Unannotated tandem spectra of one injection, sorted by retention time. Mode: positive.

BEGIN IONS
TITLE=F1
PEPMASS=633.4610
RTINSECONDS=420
217.1140 5
274.0985 8
285.2534 6
300.2906 6
305.2490 5
309.1410 6
316.1183 6
349.1971 6
381.1834 7
406.2067 5
430.3155 5
472.2911 6
517.3226 5
539.3613 6
571.8147 7
602.8962 8
630.2368 5
633.4600 100
END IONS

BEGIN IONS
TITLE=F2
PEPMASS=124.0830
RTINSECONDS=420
97.0745 100
END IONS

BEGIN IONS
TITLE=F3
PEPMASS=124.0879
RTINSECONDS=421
84.0409 4
124.0888 100
END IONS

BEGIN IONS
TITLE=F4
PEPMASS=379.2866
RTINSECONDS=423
93.0694 8
127.0391 6
129.0497 5
133.1031 5
184.0685 11
191.0456 5
225.1266 5
243.9445 5
281.1107 6
289.1820 5
313.1071 5
313.2798 11
317.2629 12
332.3085 6
333.3179 7
374.1603 9
377.2704 5
379.2829 100
END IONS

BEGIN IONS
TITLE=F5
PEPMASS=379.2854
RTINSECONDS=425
87.0449 3
112.0274 3
138.0971 3
166.1623 3
197.1198 3
225.0549 3
245.1515 5
290.2565 4
314.1951 3
319.9292 3
321.1708 3
331.0679 4
339.2304 3
363.2090 3
376.7745 6
377.2639 12
377.7735 3
379.2822 100
END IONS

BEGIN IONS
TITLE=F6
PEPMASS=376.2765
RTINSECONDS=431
97.0925 41
109.1007 43
135.1192 80
150.0639 45
158.9678 41
195.1252 39
203.7971 45
213.1880 43
247.2415 53
265.2443 75
266.2253 39
266.2552 39
303.2719 63
313.1288 55
339.2576 59
339.2858 92
374.2053 43
376.2813 100
END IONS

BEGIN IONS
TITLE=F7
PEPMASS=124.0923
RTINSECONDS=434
83.0619 100
115.9608 25
116.9693 35
END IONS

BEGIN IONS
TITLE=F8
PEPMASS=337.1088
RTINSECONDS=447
80.9514 3
97.1009 2
151.0730 2
167.0368 4
214.8702 2
216.0129 3
222.0941 2
235.8816 2
249.1178 2
297.1284 2
302.8080 2
303.2441 2
303.7403 2
318.2897 2
331.2178 5
332.4059 2
335.1751 2
337.1076 100
END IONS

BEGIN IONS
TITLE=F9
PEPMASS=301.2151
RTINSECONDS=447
75.0437 3
97.0635 3
104.0808 3
111.1100 3
112.1234 3
117.0914 3
155.1786 3
202.8765 3
219.1912 3
230.8754 3
240.2455 9
257.2450 3
258.2492 22
258.2895 4
259.2441 2
276.2608 17
299.1395 3
301.2139 100
END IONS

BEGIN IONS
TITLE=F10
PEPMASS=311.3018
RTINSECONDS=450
85.0687 4
85.1012 4
121.1052 3
125.1375 5
143.1094 4
162.0935 3
163.1471 4
219.1661 5
221.0813 5
237.1221 3
247.2325 4
265.2488 3
269.8022 3
270.2813 100
271.2793 15
274.8739 3
295.2264 5
309.1756 4
END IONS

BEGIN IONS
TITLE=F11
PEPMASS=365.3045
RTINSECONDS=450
91.9798 10
93.9331 5
95.0851 7
107.9704 11
122.0296 6
128.1493 7
189.0579 7
206.9495 6
259.1930 5
260.8638 6
302.9612 5
365.3037 100
END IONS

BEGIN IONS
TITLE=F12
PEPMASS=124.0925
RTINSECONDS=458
84.0445 75
97.0005 100
99.9408 59
103.1196 91
END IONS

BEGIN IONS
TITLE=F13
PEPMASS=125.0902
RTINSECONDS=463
83.0619 100
84.9437 26
107.0592 23
115.9632 20
END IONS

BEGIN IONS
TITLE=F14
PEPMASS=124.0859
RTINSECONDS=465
83.0604 2
124.0868 100
END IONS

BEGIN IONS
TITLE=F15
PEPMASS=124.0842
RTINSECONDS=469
82.0715 3
83.0476 3
83.0616 4
124.0871 100
END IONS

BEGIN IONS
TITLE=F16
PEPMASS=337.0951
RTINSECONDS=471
80.9487 36
130.0512 42
137.0540 100
149.1389 62
151.1528 67
164.8759 40
165.0884 53
182.9154 47
237.2184 47
300.8069 42
318.2827 53
321.1325 51
321.3261 36
335.1227 51
335.3024 36
END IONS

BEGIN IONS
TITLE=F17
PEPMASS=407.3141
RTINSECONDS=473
80.9434 8
97.1037 10
125.0588 8
151.1523 7
159.0494 7
168.0333 8
184.0743 17
184.1234 6
216.9210 6
293.1382 7
297.0775 7
305.2415 8
338.9529 6
339.1364 8
360.3239 9
367.1406 7
405.3465 9
407.3132 100
END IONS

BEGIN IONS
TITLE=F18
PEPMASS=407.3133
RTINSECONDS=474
145.1062 8
185.0457 9
217.1250 10
226.9559 7
264.2722 12
265.2236 6
270.0105 8
295.0782 12
338.1035 7
349.2966 7
363.1052 7
369.0000 10
369.0831 10
374.2722 8
396.7753 8
405.2702 7
405.3064 7
407.3114 100
END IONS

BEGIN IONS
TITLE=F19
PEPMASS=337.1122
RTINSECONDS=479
108.0891 3
142.1210 4
142.9441 5
149.9777 3
204.8855 4
213.1215 4
238.0256 4
241.1394 5
260.0165 4
276.8718 3
317.2962 3
318.2257 4
334.7263 3
337.1076 100
END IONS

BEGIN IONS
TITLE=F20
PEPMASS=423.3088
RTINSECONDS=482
85.0294 8
116.9708 10
143.0023 8
177.0029 11
185.0101 8
205.0193 6
227.1077 7
237.0939 6
241.2770 6
282.1351 6
297.1294 5
378.2284 7
395.2328 23
400.2393 9
405.2356 5
408.3767 7
421.2218 9
423.3109 100
END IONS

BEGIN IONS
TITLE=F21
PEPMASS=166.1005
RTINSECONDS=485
83.0597 10
107.0603 8
120.0825 13
121.9686 10
124.0876 100
125.0834 23
149.0713 10
END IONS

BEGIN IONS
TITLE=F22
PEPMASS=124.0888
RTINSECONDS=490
84.0564 2
107.0637 2
116.9730 2
124.0866 100
END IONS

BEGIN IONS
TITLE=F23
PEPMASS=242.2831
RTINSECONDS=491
85.0936 5
97.1015 6
107.0608 5
137.0946 7
147.0848 5
184.8905 4
185.1021 5
198.1015 5
200.1043 4
235.9567 6
242.2848 100
END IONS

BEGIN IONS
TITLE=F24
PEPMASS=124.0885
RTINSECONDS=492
83.0610 1
84.0478 3
107.0569 2
116.9680 1
124.0875 100
END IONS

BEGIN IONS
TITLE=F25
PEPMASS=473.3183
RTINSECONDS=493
147.1176 10
153.0752 7
171.0750 6
173.0321 9
184.0722 7
249.0686 31
250.0635 7
289.0224 7
305.1299 62
306.1330 28
361.1918 100
362.1978 31
403.1143 6
417.2586 83
418.2575 18
471.3292 12
471.3751 9
473.3152 80
END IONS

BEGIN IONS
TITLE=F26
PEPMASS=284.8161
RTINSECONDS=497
80.9477 76
84.0882 49
110.1056 89
115.9653 54
139.1106 54
152.1434 100
182.0798 73
246.9004 59
251.9097 54
253.9209 78
261.8986 76
279.9125 51
283.2526 65
END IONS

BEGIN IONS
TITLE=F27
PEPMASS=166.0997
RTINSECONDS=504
83.0615 3
95.0507 3
107.0886 4
120.0792 9
121.0853 3
124.0875 59
125.0750 3
125.0885 5
148.0690 4
149.0817 3
166.0974 100
END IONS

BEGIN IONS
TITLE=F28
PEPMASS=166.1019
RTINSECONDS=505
108.0472 5
108.0637 4
121.9779 4
122.0830 6
123.0711 5
124.0862 100
125.0736 6
125.0937 12
148.0768 4
149.0849 5
166.1001 69
END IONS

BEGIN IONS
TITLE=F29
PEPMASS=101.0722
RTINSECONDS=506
98.0099 12
101.0723 100
END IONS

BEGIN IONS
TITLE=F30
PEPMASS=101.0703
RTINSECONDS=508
89.0063 9
98.0084 5
101.0709 100
END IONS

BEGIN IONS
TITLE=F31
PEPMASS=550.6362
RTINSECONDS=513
184.8899 2
190.9053 3
193.8204 2
197.1367 2
200.1181 2
208.9187 3
215.1853 2
298.3468 7
384.7299 2
408.3980 2
458.2970 2
479.7481 3
481.2441 2
483.8024 2
517.8325 2
546.3341 3
547.4838 2
550.6301 100
END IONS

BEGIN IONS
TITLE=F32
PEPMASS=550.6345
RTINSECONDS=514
81.0286 2
115.0827 3
120.9861 2
134.0926 2
138.1816 2
175.0031 3
175.1376 2
182.8934 2
285.1470 2
296.2559 2
298.3480 4
402.7440 3
451.8235 2
507.0159 2
515.4710 2
548.4408 3
548.4976 4
550.6295 100
END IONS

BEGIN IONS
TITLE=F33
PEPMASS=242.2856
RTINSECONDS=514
85.1012 9
107.9639 6
162.0402 7
184.8918 5
189.1249 5
211.9964 15
216.1273 5
233.8986 6
242.2872 100
END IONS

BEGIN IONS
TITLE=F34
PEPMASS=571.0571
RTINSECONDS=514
90.9795 13
108.9836 9
157.1199 10
178.1353 10
186.0946 9
186.1220 9
190.9090 13
211.0521 11
261.0873 11
284.8186 9
306.1136 10
311.3001 11
338.6666 11
365.0768 10
507.5333 10
568.5691 10
568.6990 9
571.0577 100
END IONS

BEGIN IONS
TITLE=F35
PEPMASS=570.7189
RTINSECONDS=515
117.0938 4
162.9102 5
169.0288 4
186.1241 12
204.1603 4
215.1309 4
228.8174 6
233.9142 4
300.2828 4
339.2196 4
351.0520 4
448.7116 4
456.8116 4
537.4249 4
547.1520 4
568.3323 4
568.5670 16
570.7203 100
END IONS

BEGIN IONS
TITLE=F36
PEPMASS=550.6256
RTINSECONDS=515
84.0880 2
97.1011 4
109.1002 2
117.0919 3
131.0734 3
149.1360 4
184.8921 4
190.9013 4
205.1185 3
237.2291 3
278.2052 3
296.2940 3
296.3268 4
298.2957 3
298.3466 6
402.6643 2
513.3928 3
550.6279 100
END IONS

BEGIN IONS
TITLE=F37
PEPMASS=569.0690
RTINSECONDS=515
95.0881 56
143.0862 56
145.1116 58
179.0716 54
190.9068 74
200.1225 62
227.1966 54
282.2605 56
300.2897 100
310.3143 80
313.2017 70
333.2656 72
339.2874 72
360.2640 60
371.2632 88
504.3088 56
510.4131 54
548.3595 86
END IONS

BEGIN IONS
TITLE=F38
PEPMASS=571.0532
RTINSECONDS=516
81.0318 3
117.0904 8
175.1287 5
211.1863 3
215.9983 3
257.1366 3
285.2393 7
295.2225 3
336.8557 3
409.2634 3
467.8231 3
501.4662 3
525.7625 3
545.4109 3
550.5185 3
554.4443 4
568.5654 14
571.0527 100
END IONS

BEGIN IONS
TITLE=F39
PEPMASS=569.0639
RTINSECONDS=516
81.0308 49
107.9660 30
108.0280 33
117.0906 100
184.8922 69
232.1111 37
244.1730 29
253.1694 33
282.2794 64
284.3081 44
285.2440 44
286.2458 27
300.2947 67
313.2025 29
531.5812 29
542.1069 31
554.8426 41
566.5464 30
END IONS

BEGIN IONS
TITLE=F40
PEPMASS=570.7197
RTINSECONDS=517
117.0949 8
119.0865 4
176.1471 3
237.1461 5
247.8267 3
273.1854 5
282.1830 4
284.8110 3
302.2057 3
305.8756 3
429.2846 4
457.6807 4
473.3344 3
480.9268 3
526.9130 3
568.0956 4
568.5692 9
570.7196 100
END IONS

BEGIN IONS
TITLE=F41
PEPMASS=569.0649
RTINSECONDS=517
81.0296 56
99.0837 31
117.0894 55
157.1046 36
184.8887 100
207.1085 32
244.1636 59
267.1727 41
281.2993 32
282.2795 46
287.2181 29
325.2255 40
346.9356 30
362.9305 33
429.2806 65
451.1782 31
566.5694 38
567.1859 34
END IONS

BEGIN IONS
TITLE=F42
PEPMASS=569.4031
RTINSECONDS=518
81.0319 50
104.1076 27
175.1338 50
185.8879 27
186.1280 100
200.0321 31
215.1445 66
233.1747 32
239.1037 32
282.2691 39
282.3398 35
283.2849 34
284.8141 32
520.1182 28
525.3925 28
555.9470 38
559.7651 29
566.5776 75
END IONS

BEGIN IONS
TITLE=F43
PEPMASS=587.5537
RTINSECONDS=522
151.0386 3
180.0801 3
184.8847 3
197.1116 3
205.1451 4
213.1289 4
271.1330 3
284.1089 7
284.8206 3
296.3118 3
299.1407 100
300.1438 26
301.1404 4
301.1627 5
302.1602 3
302.7083 3
420.6945 3
587.5467 40
END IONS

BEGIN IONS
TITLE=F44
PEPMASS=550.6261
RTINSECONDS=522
87.0452 2
125.1330 5
137.1082 3
158.9680 2
175.1378 4
185.1554 2
195.1724 2
243.0822 3
282.2767 3
297.2698 2
298.3571 5
299.3525 2
300.3549 2
321.1192 2
450.4972 3
502.9274 2
547.3765 2
550.6272 100
END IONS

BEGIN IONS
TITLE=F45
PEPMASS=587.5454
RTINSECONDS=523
115.0797 6
133.9751 5
179.1094 4
200.1290 4
210.0736 5
240.1183 5
263.1246 5
299.1409 100
300.1422 21
301.1548 14
302.1618 8
305.8727 9
352.8053 5
427.3156 6
546.6434 5
546.8626 6
584.5111 6
587.5465 97
END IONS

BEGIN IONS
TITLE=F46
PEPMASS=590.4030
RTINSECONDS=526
175.1307 4
186.1228 5
190.8917 3
215.1456 15
248.1560 3
252.8775 5
264.2700 11
273.1829 7
282.2849 5
284.8173 5
299.1414 3
301.1525 4
343.1619 3
386.9796 3
576.5688 6
587.5520 100
588.5522 58
590.3990 96
END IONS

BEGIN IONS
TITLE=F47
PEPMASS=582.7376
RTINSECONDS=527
80.9488 8
81.0302 10
97.1038 11
111.1162 9
117.0900 15
121.1028 12
133.1011 13
165.1676 11
225.1069 10
248.8595 10
273.1871 11
281.2432 11
291.2229 10
299.1403 100
299.2519 11
300.1428 12
300.2629 16
360.2495 12
END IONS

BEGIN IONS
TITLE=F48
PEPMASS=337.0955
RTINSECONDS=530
80.9403 46
174.9912 44
184.8892 44
198.0338 41
218.9331 49
266.0784 80
291.1164 68
320.2073 56
335.1524 54
335.1886 95
335.2151 100
END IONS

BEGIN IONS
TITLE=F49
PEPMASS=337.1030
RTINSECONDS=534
83.0898 3
97.0665 4
97.1006 3
165.9275 4
166.1596 3
167.9228 3
191.0305 4
197.1074 6
269.8343 6
279.1143 5
304.3169 5
335.1716 3
337.1044 100
END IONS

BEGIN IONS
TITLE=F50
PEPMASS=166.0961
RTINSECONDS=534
82.9460 2
83.0639 3
84.0423 4
124.0877 74
125.0993 3
126.0779 7
138.0536 4
166.0993 100
END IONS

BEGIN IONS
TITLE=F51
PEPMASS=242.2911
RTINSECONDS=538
90.9783 52
115.9639 50
116.9736 52
147.0908 60
165.0160 50
173.0221 45
184.8862 100
205.1847 57
215.1264 38
END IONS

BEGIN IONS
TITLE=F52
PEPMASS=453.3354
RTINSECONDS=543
138.1282 12
184.8903 7
187.0357 41
188.0238 6
190.9015 7
216.9248 12
226.9567 9
245.0860 9
270.3136 9
284.8122 10
289.0938 6
302.8331 7
323.1458 7
349.7976 7
436.4187 7
450.3640 27
451.2215 7
453.3345 100
END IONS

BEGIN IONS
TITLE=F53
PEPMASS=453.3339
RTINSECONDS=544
80.9460 4
90.9775 7
121.1031 3
168.0415 4
184.1359 4
187.0367 62
188.0430 9
191.0115 4
264.1329 3
284.8142 7
285.8170 4
385.1717 3
386.3379 3
389.7899 4
415.0051 3
450.3571 7
451.3734 7
453.3357 100
END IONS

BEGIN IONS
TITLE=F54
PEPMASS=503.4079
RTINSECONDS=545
160.0768 5
168.0337 4
172.9647 5
178.9993 5
179.1084 5
184.8925 20
198.0224 4
202.8708 7
208.9145 5
228.9538 5
266.9762 4
314.9089 7
343.1010 5
457.2660 8
463.1115 6
501.3302 13
501.3785 14
503.4055 100
END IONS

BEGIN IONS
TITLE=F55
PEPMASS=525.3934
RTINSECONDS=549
132.9928 14
145.0936 9
190.9024 59
209.9092 13
218.9130 10
222.9723 11
245.1480 33
253.8808 10
295.1676 10
324.9843 10
325.2149 49
327.2010 16
365.2125 10
509.4139 10
522.5961 100
523.2538 11
523.6004 47
525.3903 64
END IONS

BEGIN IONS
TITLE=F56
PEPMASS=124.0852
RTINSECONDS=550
83.0606 1
124.0873 100
END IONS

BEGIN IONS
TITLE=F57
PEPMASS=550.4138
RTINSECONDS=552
80.9475 22
135.1164 31
143.0944 23
145.0953 29
148.0770 29
152.0071 23
156.0952 24
161.1424 31
184.8865 31
194.1024 28
216.9021 22
216.9281 37
264.1747 25
298.3490 100
299.3596 60
379.9965 24
547.3089 28
547.4333 30
END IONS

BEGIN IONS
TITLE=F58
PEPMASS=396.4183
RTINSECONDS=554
80.9485 10
88.0773 9
90.9761 21
96.0753 10
140.0706 9
158.9418 12
158.9647 22
170.0316 9
172.1780 9
184.8927 13
200.1941 9
200.9570 9
202.9070 11
226.9549 20
281.1577 9
284.8178 9
354.9629 8
396.4218 100
END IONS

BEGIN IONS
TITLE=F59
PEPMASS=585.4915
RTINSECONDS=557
80.9478 17
240.1312 14
249.8842 14
255.1671 11
299.1396 24
431.0018 12
559.6909 12
582.3637 35
582.4501 13
582.5687 12
582.8768 31
582.9155 13
583.2463 15
583.3040 13
583.3781 54
583.8170 14
583.8776 26
585.4835 100
END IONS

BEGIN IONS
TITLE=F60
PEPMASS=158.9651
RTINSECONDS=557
90.9775 100
100.0477 6
102.0930 5
158.9634 6
END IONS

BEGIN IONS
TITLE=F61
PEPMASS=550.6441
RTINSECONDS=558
80.9498 17
107.0839 26
117.0927 17
157.1051 17
211.1340 17
217.0441 20
243.9441 16
265.1851 19
298.3444 100
299.3453 47
313.8810 18
320.9697 19
381.1360 16
396.9932 23
508.8848 21
520.6073 17
524.9769 20
544.2730 17
END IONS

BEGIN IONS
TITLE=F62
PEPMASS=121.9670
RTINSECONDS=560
82.0644 7
106.0590 5
107.0557 7
121.9664 100
END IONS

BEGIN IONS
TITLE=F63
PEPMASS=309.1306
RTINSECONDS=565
135.1219 7
140.9771 10
151.0350 8
183.0293 5
185.8737 7
190.0224 6
240.9574 7
242.8546 6
248.0506 5
248.1726 6
262.8735 7
263.9891 7
269.0685 8
307.1488 8
309.1327 100
END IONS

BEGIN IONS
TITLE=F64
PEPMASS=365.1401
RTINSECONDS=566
90.9740 8
125.0289 9
129.1019 9
140.9767 14
158.9658 9
179.1042 7
184.8898 21
210.0827 7
216.9317 7
226.9500 19
229.0032 7
252.8789 7
305.1651 15
320.2201 7
363.0033 7
363.1827 7
363.2234 9
365.1363 100
END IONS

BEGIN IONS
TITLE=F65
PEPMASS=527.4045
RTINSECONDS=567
90.9797 9
97.0270 8
137.0611 9
245.1480 33
250.2508 36
251.2647 8
264.2632 16
280.9648 10
299.2009 9
327.2267 98
328.2440 13
392.3435 10
506.4878 18
507.0843 9
525.2368 10
525.4198 10
525.8489 12
527.4080 100
END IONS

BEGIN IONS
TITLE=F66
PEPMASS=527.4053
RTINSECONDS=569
146.8670 4
164.9189 5
182.9423 5
236.2361 7
245.0926 4
245.1495 35
250.2558 26
327.2289 50
328.2475 6
330.2235 4
343.1439 4
488.4774 4
506.4897 21
507.5058 10
508.4922 6
523.4227 5
525.4114 7
527.4087 100
END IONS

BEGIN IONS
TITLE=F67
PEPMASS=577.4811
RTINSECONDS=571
117.0886 5
121.0990 6
170.0870 5
199.0059 5
261.1165 6
308.9955 5
326.2816 5
331.1728 6
349.2688 33
351.2888 6
452.3628 26
513.0208 5
555.0018 5
575.3049 9
575.4037 26
575.5039 11
575.8474 5
577.4783 100
END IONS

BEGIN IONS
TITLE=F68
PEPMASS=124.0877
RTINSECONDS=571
83.0601 2
124.0871 100
END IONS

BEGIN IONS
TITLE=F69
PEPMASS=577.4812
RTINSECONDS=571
80.9497 2
87.0355 2
90.9825 3
147.0144 3
229.1438 2
278.2925 2
349.2717 28
350.2694 9
351.2564 3
351.2841 3
415.8410 3
452.3572 2
463.2952 2
481.1022 2
487.2812 2
575.4171 8
575.8347 4
577.4783 100
END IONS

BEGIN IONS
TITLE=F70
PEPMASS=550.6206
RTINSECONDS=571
83.0643 1
101.0695 1
248.2338 1
273.1786 1
283.0283 1
298.3491 11
299.3489 3
313.2683 1
325.2126 2
327.2238 4
433.8597 2
465.8510 1
466.7525 1
532.5087 2
547.2836 2
548.4008 1
548.6064 2
550.6288 100
END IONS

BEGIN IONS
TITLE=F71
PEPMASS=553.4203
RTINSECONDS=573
296.3282 3
298.3492 4
325.2144 9
550.6279 100
551.6317 49
553.4233 26
END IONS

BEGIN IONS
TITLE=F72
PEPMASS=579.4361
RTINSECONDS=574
108.0929 7
137.0960 6
177.1129 6
200.1201 8
230.8313 7
291.1236 7
299.1966 30
300.2034 10
325.2104 45
326.2149 11
349.2668 11
351.1799 7
521.4188 6
576.3887 8
576.4549 7
577.3427 13
577.4790 47
579.4359 100
END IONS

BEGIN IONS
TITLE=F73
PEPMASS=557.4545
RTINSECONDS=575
96.9212 3
129.1030 4
184.8882 4
255.2424 3
303.2286 4
334.8031 3
337.1676 4
346.1168 4
493.2994 3
510.5398 4
554.3625 5
554.4290 6
554.5133 4
554.8770 3
555.2734 3
555.3329 4
555.4973 3
557.4559 100
END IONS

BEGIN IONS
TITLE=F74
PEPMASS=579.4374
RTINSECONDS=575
123.0544 9
215.9805 11
224.1393 8
243.9363 14
283.2641 12
297.1725 11
299.1915 29
325.2141 50
326.2150 11
342.2583 9
424.9897 9
441.0157 10
497.2767 11
513.2650 9
559.8530 15
563.5400 14
577.4805 18
579.4348 100
END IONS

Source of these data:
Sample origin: Homo sapiens
Instrument: impact
Preparation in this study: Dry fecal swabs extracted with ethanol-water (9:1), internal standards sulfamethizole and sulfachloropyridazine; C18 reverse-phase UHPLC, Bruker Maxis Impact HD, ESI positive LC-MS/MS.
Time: day 2
Method: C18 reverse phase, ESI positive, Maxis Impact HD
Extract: ethanol-water (9:1)
Material: feces
Clinical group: healthy
Data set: Malawi Legume Study
Repository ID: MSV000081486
